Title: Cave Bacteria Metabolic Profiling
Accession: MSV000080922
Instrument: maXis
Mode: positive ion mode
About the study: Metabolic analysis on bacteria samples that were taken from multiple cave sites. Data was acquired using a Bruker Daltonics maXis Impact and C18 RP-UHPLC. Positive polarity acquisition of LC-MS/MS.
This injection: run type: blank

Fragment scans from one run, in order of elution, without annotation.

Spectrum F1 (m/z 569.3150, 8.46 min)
156.988	94
164.916	89
172.092	101
181.008	98
184.892	92
217.057	104
226.944	84
236.997	87
243.092	87
299.259	97
327.009	92
327.223	111
379.037	92
379.738	87
437.237	89
477.260	106
567.288	117
569.313	999

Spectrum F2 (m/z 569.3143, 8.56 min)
112.074	79
116.076	105
154.970	82
167.075	74
184.887	117
186.890	77
212.924	78
226.964	77
227.890	89
228.247	77
231.070	79
271.123	82
277.004	102
305.985	96
311.303	92
514.894	83
566.521	95
569.314	999

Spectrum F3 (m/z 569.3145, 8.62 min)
72.939	96
108.066	96
151.011	96
156.088	89
162.916	89
172.094	132
184.897	112
186.106	97
204.104	99
223.028	102
226.955	92
240.918	92
252.873	174
270.878	102
327.229	110
372.214	108
375.712	92
569.314	999

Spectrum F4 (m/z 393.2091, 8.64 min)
101.070	59
107.973	67
121.102	59
123.114	59
126.969	64
157.981	56
158.091	56
172.097	59
174.989	100
186.885	57
187.995	59
189.009	64
252.128	74
279.228	64
284.032	68
347.248	57
347.307	61
393.208	999

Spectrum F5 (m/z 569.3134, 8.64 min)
90.974	75
123.116	77
158.103	72
162.906	71
170.074	75
175.949	72
179.114	81
232.965	80
233.123	95
234.117	100
284.940	84
306.193	85
327.228	69
332.862	74
347.167	71
488.775	72
494.019	88
569.314	999

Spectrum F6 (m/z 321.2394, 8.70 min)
100.911	79
119.085	83
179.109	79
215.036	117
227.988	116
229.131	90
230.001	156
233.051	85
245.993	260
246.025	79
247.000	80
251.119	104
260.011	627
260.997	135
261.125	84
278.021	999
290.024	436
308.032	901

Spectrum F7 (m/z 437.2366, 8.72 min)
143.072	52
154.028	56
167.039	62
173.007	58
177.117	62
184.061	55
184.889	93
195.096	58
203.018	65
242.288	63
263.186	64
291.233	65
314.168	53
373.208	56
435.212	55
435.279	67
435.398	54
437.233	999

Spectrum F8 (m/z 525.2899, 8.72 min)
109.106	46
173.103	61
177.005	69
177.090	62
184.889	68
190.901	81
192.012	46
252.871	47
268.941	53
270.276	64
318.872	57
347.067	49
348.094	54
431.318	48
463.371	48
522.350	48
523.271	50
525.286	999

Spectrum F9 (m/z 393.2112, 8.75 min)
76.027	88
76.039	95
87.043	110
143.001	132
149.024	212
155.037	88
158.993	94
170.994	87
173.012	201
174.989	119
184.891	161
184.986	104
189.002	117
209.082	156
226.072	90
313.170	153
350.188	103
393.208	999

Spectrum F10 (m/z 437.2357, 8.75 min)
82.942	69
126.971	57
127.983	58
142.991	58
144.995	57
148.983	59
178.049	56
184.889	73
207.008	65
212.922	58
213.087	56
246.157	58
273.216	60
301.136	57
313.214	57
375.262	57
389.268	81
437.235	999

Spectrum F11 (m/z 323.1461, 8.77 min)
93.068	110
120.092	111
128.145	110
197.022	117
201.015	128
215.035	116
215.896	107
245.995	357
248.013	122
251.124	138
260.012	865
278.022	999
279.035	145
290.023	308
308.032	700
321.208	123
321.240	129
323.147	189

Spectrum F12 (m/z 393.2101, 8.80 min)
93.072	84
119.089	77
146.026	79
151.055	89
157.971	77
170.997	169
182.058	77
184.891	79
184.991	81
186.117	79
189.001	91
199.070	85
203.024	79
217.052	101
272.179	89
287.355	76
391.276	96
393.210	999

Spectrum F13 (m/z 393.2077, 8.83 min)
87.043	167
104.919	120
124.074	116
156.976	169
158.084	182
172.095	133
173.016	120
177.178	129
184.888	179
236.056	114
253.073	114
285.162	122
349.190	131
390.310	120
391.185	177
391.258	116
391.322	137
393.210	999

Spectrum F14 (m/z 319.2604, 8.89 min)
108.025	315
109.031	146
109.068	158
154.816	152
165.072	129
184.888	306
186.011	251
201.031	131
225.132	129
227.984	140
230.000	211
230.991	133
245.995	336
248.008	209
260.012	963
278.021	408
290.022	522
308.032	999

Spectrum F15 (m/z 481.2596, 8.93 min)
101.060	86
105.021	64
113.137	67
127.112	54
137.129	54
177.175	64
186.890	48
241.064	51
245.973	58
268.127	61
268.951	56
280.878	50
368.126	52
389.307	60
476.465	56
479.252	65
479.433	55
481.260	999

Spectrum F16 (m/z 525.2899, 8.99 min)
83.089	99
135.125	78
145.988	75
175.148	77
184.888	135
185.896	68
186.109	117
197.125	68
215.108	78
249.109	86
254.872	73
261.081	70
266.281	69
301.138	69
405.333	82
515.936	74
522.598	125
525.286	999

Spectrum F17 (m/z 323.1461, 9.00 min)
115.964	148
116.975	88
153.981	195
167.013	156
172.104	93
184.887	201
186.007	170
201.015	119
227.984	150
230.001	109
245.996	315
248.012	167
260.012	622
278.022	666
290.021	613
291.026	148
308.030	999
323.145	238

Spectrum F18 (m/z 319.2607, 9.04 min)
123.145	122
140.012	117
153.982	179
184.891	353
186.005	167
194.136	144
195.129	122
215.032	201
215.899	115
227.983	410
229.996	127
245.996	233
248.012	129
260.013	557
278.021	718
290.021	644
290.087	115
308.031	999

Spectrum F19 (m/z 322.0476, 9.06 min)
153.978	220
183.014	157
184.889	154
201.019	162
215.033	148
227.985	155
230.001	300
245.994	461
247.000	182
248.008	295
260.011	874
260.999	247
278.021	837
290.020	931
291.026	151
308.032	999
309.035	231
322.051	474

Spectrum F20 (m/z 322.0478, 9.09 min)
122.034	99
152.120	97
184.886	125
186.007	127
201.020	124
215.034	184
227.987	252
229.998	95
245.995	365
251.127	88
260.009	729
260.992	182
278.022	999
290.021	973
291.022	97
308.032	810
309.042	182
322.048	427

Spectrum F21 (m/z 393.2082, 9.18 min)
87.042	99
90.974	96
107.085	77
113.061	87
149.022	128
151.148	81
152.989	81
173.117	81
184.890	149
205.193	86
227.971	92
254.095	98
275.243	89
280.971	78
346.234	81
349.263	81
391.279	149
393.209	999

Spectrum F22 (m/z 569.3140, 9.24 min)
87.962	131
91.052	94
95.086	106
107.969	106
121.102	90
158.966	118
161.026	90
226.946	194
229.146	90
284.813	88
306.820	94
309.199	88
327.189	96
335.205	96
356.991	88
403.443	85
521.283	87
569.313	999

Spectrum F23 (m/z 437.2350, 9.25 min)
83.049	66
87.043	55
132.984	55
134.030	55
149.027	54
158.979	55
172.095	73
184.888	108
196.063	55
224.068	56
242.283	61
256.926	61
267.197	62
317.917	61
321.322	55
348.791	54
355.172	56
437.236	999

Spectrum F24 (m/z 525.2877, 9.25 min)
80.949	49
97.099	52
107.089	49
147.111	56
160.149	48
169.106	52
177.130	58
184.890	105
185.885	75
190.904	103
199.095	56
252.876	84
325.806	54
348.097	52
381.351	53
455.306	56
523.603	86
525.287	999

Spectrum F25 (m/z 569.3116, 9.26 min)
91.065	96
130.085	88
141.954	72
161.016	68
163.002	105
170.079	77
183.071	92
184.887	149
216.001	84
232.984	77
298.994	71
432.069	77
447.501	72
455.166	81
524.369	74
567.295	77
567.532	68
569.313	999

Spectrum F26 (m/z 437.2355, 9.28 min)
85.065	62
85.101	52
116.072	59
148.043	77
184.891	144
186.113	75
203.179	55
243.098	53
265.144	47
281.251	61
288.181	50
306.179	50
313.999	48
348.178	47
375.265	50
394.703	48
421.361	48
437.234	999

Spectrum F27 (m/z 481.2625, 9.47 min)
155.084	54
158.078	50
162.997	54
172.097	86
179.106	56
184.888	117
186.114	56
240.088	83
241.084	51
283.168	54
332.180	60
342.295	54
350.813	50
366.975	55
381.238	54
439.305	57
479.248	54
481.261	999

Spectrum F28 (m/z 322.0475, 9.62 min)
167.013	123
172.098	105
183.011	106
186.006	232
201.022	133
215.033	125
227.984	321
230.001	209
230.979	128
245.994	556
248.009	283
260.012	730
278.021	857
290.021	999
291.026	93
308.033	980
320.166	94
322.047	801

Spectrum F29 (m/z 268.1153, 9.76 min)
56.957	102
83.089	112
87.042	275
89.050	112
98.983	188
101.058	999
137.073	126
143.079	107
145.098	131
153.994	130
162.067	107
172.097	174
174.126	110
186.111	484
192.903	109
200.136	133
215.032	105
266.190	103

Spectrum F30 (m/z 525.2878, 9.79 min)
129.074	58
163.002	51
171.120	63
190.900	107
215.129	50
246.076	50
252.871	50
266.885	53
270.025	49
288.937	70
301.174	53
367.830	57
439.901	60
496.855	50
498.278	52
522.600	84
523.272	53
525.288	999

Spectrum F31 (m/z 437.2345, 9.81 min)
90.978	40
97.066	62
105.031	41
123.081	54
148.981	56
178.171	42
184.889	40
203.177	47
253.253	40
380.412	46
380.998	43
391.164	41
392.211	42
393.200	43
393.322	41
435.225	94
435.303	49
437.234	999

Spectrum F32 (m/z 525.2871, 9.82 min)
89.058	68
107.021	79
108.049	100
123.081	71
149.020	65
153.090	65
185.886	75
190.907	112
191.902	76
219.215	68
241.050	70
277.106	66
299.276	65
379.188	66
401.867	75
466.388	70
522.590	79
525.287	999

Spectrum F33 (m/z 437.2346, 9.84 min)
97.099	71
101.058	59
103.908	56
109.102	60
139.115	64
172.098	113
177.013	56
179.141	53
184.888	84
199.100	58
257.159	64
305.297	60
377.367	56
391.330	56
419.385	70
434.330	66
435.224	91
437.236	999

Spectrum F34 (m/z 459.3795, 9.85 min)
117.035	157
133.097	140
135.121	149
172.097	128
186.119	136
191.036	134
216.115	119
247.178	138
251.128	125
252.870	130
282.306	121
323.210	123
391.153	119
405.154	136
411.274	140
413.292	130
457.308	145
459.378	999

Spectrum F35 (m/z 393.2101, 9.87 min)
90.976	200
105.066	128
107.085	101
123.112	115
134.097	95
149.022	100
149.063	104
158.079	264
172.097	122
173.102	100
184.061	109
184.888	97
189.016	98
199.075	97
213.851	109
225.077	103
354.367	92
393.208	999

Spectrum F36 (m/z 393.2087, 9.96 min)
87.042	132
102.068	173
149.023	168
151.072	130
158.084	124
170.996	106
196.060	110
220.131	105
226.071	119
231.170	101
234.074	103
259.098	119
323.136	105
332.227	119
391.193	151
391.237	130
391.292	189
393.208	999

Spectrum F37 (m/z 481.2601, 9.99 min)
87.042	40
95.081	42
107.085	42
153.048	44
158.081	44
159.004	48
172.100	91
184.886	62
198.131	51
262.136	44
269.036	43
271.215	44
315.189	42
415.137	45
438.048	42
441.285	41
479.245	51
481.263	999

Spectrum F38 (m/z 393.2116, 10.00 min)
82.072	94
87.043	121
90.978	92
107.085	90
113.097	110
130.085	91
136.035	88
145.911	113
147.119	94
149.023	285
158.079	218
193.115	90
293.210	83
345.280	91
349.129	94
391.258	91
391.283	138
393.208	999

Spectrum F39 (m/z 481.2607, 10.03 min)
109.105	52
123.123	57
139.073	53
148.986	50
158.081	47
172.094	163
173.096	44
189.044	51
239.959	45
254.095	60
255.106	49
263.109	41
271.126	45
284.099	45
343.208	44
365.184	48
479.239	90
481.261	999

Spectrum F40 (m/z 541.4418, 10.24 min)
95.086	119
99.060	107
148.986	98
164.914	81
172.099	84
186.117	159
215.070	99
234.062	88
284.816	91
318.148	109
319.212	84
327.192	82
375.219	92
427.146	93
441.266	103
539.277	149
539.438	135
541.443	999

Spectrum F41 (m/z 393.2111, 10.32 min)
86.061	76
95.086	80
107.083	77
111.079	74
121.028	65
137.131	86
149.020	129
158.083	70
169.127	68
224.152	67
268.023	74
323.259	91
345.273	87
349.192	95
376.352	69
391.255	93
391.268	90
393.210	999

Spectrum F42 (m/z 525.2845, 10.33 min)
100.048	72
101.070	77
156.078	63
160.077	84
163.000	72
172.102	73
183.127	71
206.117	70
255.021	67
287.136	67
366.317	65
436.195	64
461.323	69
468.743	85
478.376	69
481.402	121
482.424	66
525.284	999

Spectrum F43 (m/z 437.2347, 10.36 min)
95.084	85
109.099	70
116.067	70
122.102	75
165.059	80
189.087	77
191.016	70
191.896	96
198.114	72
210.155	70
277.252	80
303.129	75
327.214	140
377.220	81
393.217	101
435.219	82
435.271	124
437.233	999

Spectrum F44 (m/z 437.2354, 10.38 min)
123.114	79
173.100	90
174.082	77
186.114	103
187.121	88
205.042	72
209.078	81
254.120	88
271.136	88
277.722	70
294.176	75
308.123	91
357.227	71
389.297	80
397.258	71
422.210	71
435.216	76
437.236	999

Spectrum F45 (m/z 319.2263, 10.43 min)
87.042	142
140.047	96
152.994	105
172.100	112
183.009	149
186.007	119
215.035	156
216.018	97
227.987	185
230.000	295
231.029	113
245.995	312
248.012	241
260.012	907
278.023	999
290.021	828
308.032	993
319.228	115

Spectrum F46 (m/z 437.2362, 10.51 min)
109.062	88
121.102	76
162.997	122
172.097	84
173.103	87
175.035	73
186.112	118
268.114	94
268.123	84
269.307	73
292.126	72
301.176	71
315.196	72
357.265	71
378.148	71
391.208	71
435.237	96
437.234	999

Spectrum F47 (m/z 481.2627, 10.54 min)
107.969	76
135.121	90
148.985	103
163.150	92
172.096	81
179.056	95
254.110	88
264.171	85
299.214	84
315.186	104
345.030	78
349.378	78
363.094	92
415.388	81
461.503	83
478.150	88
479.247	131
481.259	999

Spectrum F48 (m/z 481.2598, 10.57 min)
90.975	61
97.066	66
107.085	59
172.101	102
173.121	61
177.048	77
221.745	63
225.144	62
255.116	58
261.110	58
315.192	84
327.192	59
357.235	77
427.487	70
436.369	58
478.330	96
479.241	67
481.261	999

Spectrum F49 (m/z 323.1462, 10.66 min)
152.998	103
153.981	107
186.006	155
215.035	158
215.985	155
216.018	85
227.986	225
230.003	166
230.979	95
245.998	328
251.123	88
260.012	893
278.021	999
279.026	83
290.020	757
291.023	130
308.033	917
323.148	231

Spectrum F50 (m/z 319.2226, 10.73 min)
126.032	102
172.091	106
183.008	107
186.009	98
197.974	170
201.018	181
215.035	288
215.988	115
227.985	190
230.981	106
233.042	130
245.995	498
248.012	168
260.012	539
260.993	157
278.021	999
290.024	517
308.033	917

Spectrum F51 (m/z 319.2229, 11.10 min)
80.947	136
127.014	178
152.997	183
153.981	194
172.098	374
183.012	139
197.976	207
215.033	162
227.988	453
230.001	353
230.979	168
233.042	202
245.994	465
248.009	149
260.011	852
278.020	998
290.021	981
308.030	999

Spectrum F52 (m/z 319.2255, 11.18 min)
113.040	96
135.924	90
153.982	178
167.017	134
172.096	180
184.977	97
197.979	165
227.984	198
230.003	153
232.972	95
245.997	340
248.012	186
260.013	709
278.023	883
290.023	599
308.034	999
317.173	96
319.229	94

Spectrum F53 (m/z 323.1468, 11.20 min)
153.982	95
172.100	95
213.019	79
215.037	89
215.987	103
227.984	179
230.002	159
230.983	86
233.045	125
245.997	194
248.015	203
254.097	89
260.011	868
278.022	835
290.022	849
291.026	115
308.032	999
323.147	247

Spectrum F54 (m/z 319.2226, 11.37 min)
172.098	90
183.019	102
186.009	163
194.075	90
215.036	345
215.981	169
227.983	253
229.999	110
231.034	114
233.044	90
234.196	91
245.996	333
248.012	160
260.012	622
278.023	999
290.023	858
308.033	683
317.213	102

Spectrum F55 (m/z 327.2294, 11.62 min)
90.974	123
109.102	113
119.085	136
124.084	125
126.134	129
131.967	129
158.962	140
159.022	152
163.991	154
176.992	123
186.130	136
215.886	202
230.869	119
234.901	113
251.912	176
254.126	125
325.212	174
327.228	999

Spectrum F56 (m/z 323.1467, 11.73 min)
152.997	147
172.096	303
183.008	101
186.008	128
215.035	126
215.989	127
227.986	211
229.996	142
230.990	161
245.994	337
248.012	209
251.125	153
260.012	866
278.022	613
290.022	910
291.022	121
308.034	999
323.146	440

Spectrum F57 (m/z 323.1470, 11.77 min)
87.044	147
167.011	114
172.097	408
186.009	152
215.035	209
227.982	337
230.002	155
245.997	454
248.012	282
251.122	154
254.095	120
260.012	987
278.022	918
279.022	180
290.024	999
308.032	980
309.036	118
323.146	864

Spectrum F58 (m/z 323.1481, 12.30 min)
116.973	89
171.992	97
172.098	282
186.010	147
201.018	169
215.033	120
227.985	219
230.001	342
245.995	256
248.010	255
251.124	114
260.013	655
278.022	754
279.025	89
290.023	999
291.025	149
308.033	978
323.148	299

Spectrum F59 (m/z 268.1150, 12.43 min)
86.971	108
87.042	423
98.984	123
101.059	999
102.064	100
103.066	96
113.084	98
124.071	109
132.988	142
163.119	90
167.072	140
172.096	368
184.209	87
186.112	556
187.113	106
195.115	87
223.135	98
226.245	148

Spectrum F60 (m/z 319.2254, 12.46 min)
172.101	156
186.009	181
197.973	191
201.018	140
213.018	125
215.037	250
215.988	140
227.985	219
230.005	181
245.996	533
254.098	140
260.012	714
260.995	126
278.022	972
290.023	787
308.036	999
317.122	156
319.228	180

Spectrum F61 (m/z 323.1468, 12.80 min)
138.032	127
172.097	322
183.010	125
201.020	169
215.036	218
227.987	248
230.002	168
230.990	123
245.996	272
248.011	176
251.125	173
260.011	821
260.994	112
278.023	959
279.025	118
290.022	658
308.033	999
323.146	341

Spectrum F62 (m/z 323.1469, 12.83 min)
153.984	88
172.096	194
197.977	100
215.032	95
216.015	98
227.989	147
230.001	153
230.988	92
238.879	89
245.997	201
248.010	145
260.012	491
278.022	522
279.025	109
290.021	350
308.032	999
309.032	116
323.148	399

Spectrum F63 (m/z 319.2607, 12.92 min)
96.099	79
172.100	103
186.010	106
197.973	76
201.018	176
215.038	112
215.982	163
218.001	120
227.986	138
230.986	192
233.040	112
245.997	208
248.009	235
260.012	410
272.129	77
278.022	999
290.021	606
308.034	621

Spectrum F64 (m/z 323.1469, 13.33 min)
87.045	199
127.011	100
152.998	101
172.099	261
186.011	127
213.015	107
215.035	210
227.987	217
230.003	127
245.997	518
248.012	160
251.126	120
260.012	614
278.022	999
290.023	800
291.025	96
308.034	961
323.144	452

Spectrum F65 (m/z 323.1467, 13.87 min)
140.047	102
172.096	377
201.017	211
215.033	202
228.900	119
230.000	142
245.995	355
248.038	113
251.129	107
260.011	943
261.009	104
278.021	999
279.026	126
290.023	440
308.032	730
308.068	109
309.037	118
323.145	474

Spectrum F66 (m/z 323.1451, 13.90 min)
172.096	590
185.025	213
186.008	175
201.019	226
215.033	206
220.871	155
227.983	152
229.999	164
230.984	158
245.995	338
248.011	296
254.101	174
260.011	909
278.021	999
290.020	908
291.024	162
308.032	864
323.145	517
